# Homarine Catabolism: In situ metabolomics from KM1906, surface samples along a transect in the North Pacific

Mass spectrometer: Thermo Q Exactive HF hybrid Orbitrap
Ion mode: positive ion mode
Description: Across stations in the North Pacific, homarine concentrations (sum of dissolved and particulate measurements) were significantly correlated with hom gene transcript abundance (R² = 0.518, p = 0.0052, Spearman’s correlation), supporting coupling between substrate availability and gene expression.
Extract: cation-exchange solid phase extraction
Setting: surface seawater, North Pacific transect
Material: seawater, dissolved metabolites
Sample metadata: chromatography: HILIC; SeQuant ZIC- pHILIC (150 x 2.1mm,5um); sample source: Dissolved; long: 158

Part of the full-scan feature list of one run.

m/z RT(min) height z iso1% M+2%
99.068 3.77 3.1e4 - - -
71.069 3.77 2.5e4 - - -
234.134 3.77 2.1e4 - - -
180.066 3.77 2.1e4 - - -
202.032 3.77 1.7e4 - - -
72.045 3.79 2.1e4 - - -
191.045 3.79 1.8e4 - - -
215.045 3.79 1.8e4 - - -
318.301 3.79 1.7e4 - - -
437.346 3.79 1.6e4 - - -
384.146 3.79 1.6e4 - - -
101.060 3.80 2.0e4 - - -
229.118 3.82 2.5e4 - - -
401.888 3.82 1.8e4 - - -
239.128 3.82 1.5e4 - - -
118.123 3.83 6.9e4 - - -
159.999 3.83 6.0e4 - - -
137.107 3.83 2.5e4 - - -
128.144 3.83 2.4e4 - - -
117.042 3.83 2.1e4 - - -
162.066 3.83 2.1e4 - - -
167.082 3.83 1.8e4 - - -
79.042 3.83 1.5e4 - - -
173.092 3.85 2.8e4 - - -
428.276 3.85 1.8e4 - - -
208.935 3.85 1.6e4 - - -
316.285 3.87 1.8e4 - - -
394.353 3.87 1.5e4 - - -
240.232 3.87 1.5e4 - - -
193.095 3.88 2.2e4 - - -
227.293 3.88 2.1e4 - - -
251.985 3.88 1.8e4 - - -
197.129 3.88 1.6e4 - - -
148.039 3.88 1.5e4 - - -
113.071 3.88 1.5e4 - - -
315.301 3.90 3.8e4 - - -
474.894 3.90 2.9e4 - - -
139.062 3.90 2.7e4 - - -
157.086 3.90 2.2e4 - - -
179.064 3.90 1.8e4 - - -
396.917 3.91 3.3e4 - - -
478.866 3.91 2.3e4 - - -
552.872 3.91 1.8e4 - - -
497.970 3.91 1.7e4 - - -
65.027 3.93 1.6e4 - - -
165.066 3.94 5.1e4 - - -
104.037 3.94 1.6e4 - - -
182.118 3.96 1.9e4 - - -
100.040 3.96 1.8e4 - - -
152.128 3.96 1.6e4 - - -
119.061 3.97 2.6e4 - - -
95.019 3.97 1.9e4 - - -
304.249 3.97 1.5e4 - - -
160.023 3.99 1.7e4 - - -
391.961 4.02 1.8e4 - - -
663.454 4.02 1.5e4 - - -
338.056 4.04 2.4e4 - - -
343.154 4.04 1.5e4 - - -
125.037 4.05 3.7e4 - - -
355.369 4.05 2.7e4 - - -
183.102 4.05 2.5e4 - - -
198.113 4.05 1.5e4 - - -
324.217 4.07 2.8e4 - - -
209.013 4.07 1.8e4 - - -
382.877 4.07 1.8e4 - - -
304.176 4.07 1.7e4 - - -
225.123 4.07 1.7e4 - - -
141.114 4.08 8.1e4 - - -
536.166 4.08 3.6e4 - - -
222.113 4.08 2.2e4 - - -
384.146 4.08 2.1e4 - - -
166.050 4.10 3.8e4 - - -
126.055 4.10 1.7e4 - - -
255.075 4.10 1.7e4 - - -
182.081 4.10 1.6e4 - - -
84.081 4.11 2.1e4 - - -
141.066 4.11 2.0e4 - - -
181.015 4.11 1.9e4 - - -
425.267 4.11 1.7e4 - - -
170.154 4.11 1.6e4 - - -
166.117 4.11 1.5e4 - - -
275.278 4.11 1.5e4 - - -
244.264 4.13 3.0e4 - - -
96.056 4.13 2.9e4 - - -
394.353 4.13 1.9e4 - - -
196.097 4.13 1.5e4 - - -
191.045 4.13 1.5e4 - - -
112.051 4.14 3.7e4 - - -
234.134 4.14 2.1e4 - - -
97.051 4.14 1.9e4 - - -
60.058 4.14 1.8e4 - - -
234.918 4.14 1.8e4 - - -
147.081 4.16 2.3e4 - - -
261.144 4.16 1.6e4 - - -
482.406 4.16 1.6e4 - - -
383.114 4.16 1.5e4 - - -
371.327 4.17 2.1e4 - - -
162.055 4.17 1.8e4 - - -
65.027 4.17 1.7e4 - - -
354.994 4.17 1.7e4 - - -
126.044 4.19 3.7e4 - - -
460.270 4.19 1.8e4 - - -
218.937 4.19 1.8e4 - - -
153.077 4.19 1.6e4 - - -
115.087 4.21 3.4e4 - - -
69.045 4.21 2.5e4 - - -
173.129 4.21 1.7e4 - - -
208.935 4.22 2.3e4 - - -
256.059 4.22 2.2e4 - - -
156.991 4.22 2.0e4 - - -
268.155 4.22 1.8e4 - - -
184.038 4.22 1.7e4 - - -
382.130 4.22 1.7e4 - - -
343.154 4.24 1.8e4 - - -
246.243 4.24 1.6e4 - - -
157.072 4.25 2.2e4 - - -
114.067 4.25 1.6e4 - - -
167.082 4.25 1.6e4 - - -
456.884 4.25 1.5e4 - - -
122.060 4.27 2.4e4 - - -
288.253 4.27 1.9e4 - - -
160.133 4.27 1.8e4 - - -
127.075 4.27 1.5e4 - - -
117.139 4.28 2.0e4 - - -
141.984 4.28 1.7e4 - - -
356.280 4.28 1.6e4 - - -
105.045 4.30 4.2e4 - - -
84.058 4.30 2.7e4 - - -
208.170 4.30 2.0e4 - - -
297.042 4.30 1.9e4 - - -
157.097 4.30 1.8e4 - - -
144.058 4.30 1.7e4 - - -
152.071 4.30 1.5e4 - - -
101.060 4.30 1.5e4 - - -
218.212 4.31 1.7e4 - - -
262.238 4.31 1.7e4 - - -
166.086 4.31 1.7e4 - - -
170.045 4.33 6.4e4 - - -
286.213 4.33 2.8e4 - - -
152.034 4.33 1.8e4 - - -
208.128 4.34 3.9e4 - - -
399.891 4.34 1.8e4 - - -
482.405 4.34 1.6e4 - - -
227.294 4.36 1.9e4 - - -
334.311 4.36 1.5e4 - - -
332.186 4.38 2.4e4 - - -
123.116 4.38 1.6e4 - - -
552.872 4.39 2.0e4 - - -
196.091 4.39 2.0e4 - - -
150.085 4.39 1.7e4 - - -
105.034 4.39 1.5e4 - - -
82.066 4.39 1.5e4 - - -
141.113 4.41 4.7e4 - - -
136.051 4.41 3.8e4 - - -
212.033 4.41 3.2e4 - - -
264.160 4.41 1.6e4 - - -
140.082 4.41 1.6e4 - - -
133.064 4.41 1.5e4 - - -
318.300 4.42 2.0e4 - - -
432.239 4.42 1.9e4 - - -
460.270 4.42 1.5e4 - - -
112.040 4.44 2.1e4 - - -
88.096 4.44 1.7e4 - - -
160.153 4.44 1.5e4 - - -
60.058 4.45 2.2e4 - - -
158.097 4.45 2.0e4 - - -
358.234 4.45 1.7e4 - - -
275.176 4.45 1.6e4 - - -
384.146 4.45 1.5e4 - - -
154.050 4.47 2.9e4 - - -
205.105 4.47 1.6e4 - - -
189.149 4.47 1.5e4 - - -
159.066 4.49 2.5e4 - - -
235.108 4.50 2.4e4 - - -
172.039 4.52 5.8e4 - - -
218.073 4.52 2.1e4 - - -
88.022 4.55 1.7e4 - - -
227.201 4.55 1.6e4 - - -
140.071 4.56 2.9e4 - - -
181.123 4.56 1.9e4 - - -
340.349 4.56 1.5e4 - - -
186.066 4.58 4.0e4 - - -
226.211 4.58 1.7e4 - - -
209.013 4.59 2.0e4 - - -
359.205 4.59 1.7e4 - - -
382.877 4.61 2.0e4 - - -
258.170 4.62 4.2e4 - - -
150.055 4.62 2.8e4 - - -
318.301 4.62 1.9e4 - - -
113.060 4.62 1.9e4 - - -
322.910 4.62 1.7e4 - - -
382.131 4.62 1.6e4 - - -
166.086 4.62 1.5e4 - - -
278.212 4.62 1.5e4 - - -
358.234 4.62 1.5e4 - - -
104.107 4.64 2.3e4 - - -
311.149 4.64 1.7e4 - - -
166.975 4.64 1.5e4 - - -
246.134 4.66 2.6e4 - - -
381.384 4.67 1.5e4 - - -
